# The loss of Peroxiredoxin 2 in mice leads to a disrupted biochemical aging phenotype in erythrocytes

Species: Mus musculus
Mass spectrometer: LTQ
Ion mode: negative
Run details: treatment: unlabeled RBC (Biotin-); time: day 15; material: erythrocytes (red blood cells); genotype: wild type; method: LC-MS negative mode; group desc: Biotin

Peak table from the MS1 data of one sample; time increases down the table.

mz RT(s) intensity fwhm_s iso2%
563.4 185 1.0e3 3 -
548.4 185 9.5e2 3 -
228.2 185 8.0e3 2 -
312.3 185 2.1e3 2 -
393.7 185 9.1e2 3 -
226.1 186 1.1e4 2 -
462.1 186 4.1e3 2 -
527.9 186 9.9e2 3 -
444.2 186 1.2e3 3 -
409.6 187 2.0e3 3 -
385.1 187 1.4e3 3 -
311.2 187 2.7e3 3 -
232.3 187 1.5e3 7 -
592.4 187 1.1e3 2 -
289.7 188 7.2e3 2 9
304.9 188 6.7e3 2 -
325.8 188 6.6e3 3 -
302.7 188 3.5e3 3 -
301.2 188 1.7e3 3 -
309.2 188 1.4e3 3 -
252.7 188 1.3e3 3 -
363.2 188 1.2e3 3 -
341.9 188 1.0e3 3 -
508.9 188 1.1e4 2 -
486.0 188 8.2e3 2 -
287.7 188 6.9e3 2 -
327.9 188 5.0e3 3 -
511.1 188 4.2e3 3 -
279.3 188 3.8e3 3 -
280.0 188 3.4e3 2 -
328.9 188 2.3e3 7 -
246.8 188 1.6e3 6 -
343.9 188 1.2e3 2 -
789.8 188 9.2e2 2 -
508.2 188 1.7e3 3 -
773.8 188 1.7e3 2 -
250.3 188 1.3e3 2 -
771.6 188 9.5e2 1 -
647.4 189 4.1e3 1 -
316.8 189 3.8e3 3 -
